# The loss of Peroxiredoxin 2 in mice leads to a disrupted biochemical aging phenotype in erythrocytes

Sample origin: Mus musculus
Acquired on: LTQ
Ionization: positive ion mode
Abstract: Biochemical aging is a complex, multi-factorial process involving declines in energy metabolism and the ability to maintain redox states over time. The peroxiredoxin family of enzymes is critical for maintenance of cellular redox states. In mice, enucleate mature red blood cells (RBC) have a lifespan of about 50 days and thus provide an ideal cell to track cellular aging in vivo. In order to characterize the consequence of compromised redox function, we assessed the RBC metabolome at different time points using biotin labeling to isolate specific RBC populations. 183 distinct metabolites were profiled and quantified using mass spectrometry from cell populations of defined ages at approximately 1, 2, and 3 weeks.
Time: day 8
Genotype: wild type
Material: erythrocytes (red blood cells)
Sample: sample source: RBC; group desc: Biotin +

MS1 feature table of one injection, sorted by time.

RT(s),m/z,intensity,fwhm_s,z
382,225.0,3.0e4,24,-
382,287.0,2.4e4,13,-
382,365.0,1.2e4,9,-
382,162.1,3.5e4,20,-
382,231.1,2.7e4,16,-
382,313.2,2.3e4,6,-
382,332.0,1.2e4,6,-
383,314.0,1.6e4,12,-
383,350.0,9.9e3,3,-
383,257.1,3.6e4,8,-
383,256.1,2.7e4,22,-
383,384.3,1.8e4,4,-
383,317.4,1.7e4,2,-
383,249.1,1.6e4,18,-
383,343.2,1.1e4,5,-
383,170.1,5.8e4,17,-
383,183.0,5.1e4,28,-
383,298.0,4.1e4,10,-
383,526.1,3.9e4,11,-
383,252.0,1.8e4,9,-
383,363.2,1.7e4,3,-
383,318.6,1.7e4,4,-
383,366.4,1.2e4,2,-
383,346.0,1.0e4,7,-
383,319.8,9.0e3,6,-
384,147.1,6.4e4,18,-
384,251.1,3.1e4,27,-
384,340.1,1.7e4,12,-
384,377.1,1.3e4,2,-
384,136.1,6.4e4,19,-
384,193.2,4.2e4,18,-
384,805.8,4.2e4,6,1
384,803.9,1.8e4,3,-
384,540.1,1.6e4,5,-
384,305.1,1.1e4,4,-
384,345.3,9.0e3,6,-
385,527.2,1.9e4,6,-
385,454.3,1.3e4,4,-
385,299.0,2.7e4,12,-
385,134.2,2.5e4,23,-
385,482.8,1.6e4,17,-
385,328.0,1.3e4,3,-
385,314.9,1.2e4,5,-
385,339.3,1.2e4,3,-
386,393.5,1.2e4,3,-
386,336.1,2.3e4,1,-
386,316.9,1.3e4,9,-
386,335.1,1.1e4,2,-
386,374.8,9.9e3,4,-
387,259.8,4.8e4,16,-
387,188.0,3.1e4,31,-
387,316.0,1.5e4,9,-
387,321.6,1.3e4,4,-
387,377.6,1.3e4,3,-
387,541.1,8.9e3,8,-
388,378.0,1.1e4,5,-
388,310.0,1.5e4,7,-
388,291.1,9.1e3,5,-
389,605.9,9.3e3,2,-
389,327.0,9.3e3,4,-
389,315.1,1.1e4,5,-
390,270.2,1.1e4,4,-
390,301.2,9.9e3,3,-
390,369.3,3.2e4,19,-
390,329.5,1.7e4,4,-
390,375.3,1.5e4,2,-
390,806.8,1.4e4,6,-
390,289.0,8.9e3,5,-
391,336.0,1.1e4,9,-
391,806.2,2.2e4,8,-
392,411.7,6.2e4,8,-
392,370.3,1.3e4,15,-
392,339.1,1.1e4,7,-
393,143.1,4.0e4,35,-
393,144.1,3.9e4,3,-
393,141.2,3.8e4,5,-
393,115.2,3.8e4,18,-
393,126.2,3.3e4,3,-
393,145.1,3.2e4,28,-
393,278.2,3.1e4,3,-
393,116.2,3.1e4,4,-
393,146.2,2.9e4,18,-
393,159.1,2.8e4,40,-
393,142.2,2.5e4,5,-
393,113.2,2.2e4,12,-
393,311.9,2.1e4,2,-
393,125.2,1.8e4,8,-
393,156.1,1.7e4,6,-
393,277.1,1.5e4,2,-
393,111.2,9.9e3,36,-
393,306.1,9.7e3,5,-
393,131.1,2.6e4,39,-
393,496.7,1.1e4,9,-
394,148.2,6.2e4,18,-
394,123.1,4.5e4,16,-
394,269.1,1.3e4,14,-
394,122.2,1.2e4,40,-
394,109.2,9.9e3,2,-
394,323.3,1.5e4,23,-
396,408.6,1.1e4,4,-
396,311.5,9.0e3,2,-
397,372.0,9.6e3,3,-
397,805.5,2.3e4,5,-
397,301.1,9.1e3,3,-
398,409.2,1.4e4,3,-
399,411.4,3.8e4,5,-
399,410.2,1.6e4,7,-
400,209.2,3.6e4,13,-
401,312.2,1.1e4,2,-
403,410.9,2.9e4,10,-
405,804.7,1.8e4,3,-
410,806.5,9.0e3,12,1
410,410.5,1.7e4,5,-
410,329.7,9.8e3,5,-
414,120.2,2.5e4,11,-
414,106.2,1.6e4,3,-
414,138.2,2.5e4,5,-
414,805.5,2.4e4,12,-
414,393.4,1.0e4,6,-
414,408.8,1.0e4,3,-
418,410.7,1.5e4,3,-
420,411.9,1.4e4,3,-
422,804.5,1.0e4,2,-
423,805.3,2.0e4,13,-
423,336.7,1.7e4,18,-
423,410.2,1.3e4,11,-
425,804.8,1.4e4,3,-
425,250.1,1.0e4,10,-
426,409.9,1.1e4,10,-
426,806.6,8.9e3,5,-
430,263.7,9.9e3,4,-
431,411.1,3.9e4,8,-
431,804.7,1.7e4,3,1
435,806.5,1.2e4,7,-
436,804.0,9.5e3,5,-
438,329.6,1.6e4,6,-
438,804.9,1.2e4,2,-
442,410.6,1.4e4,5,-
443,804.9,1.5e4,5,-
444,336.5,1.7e4,5,-
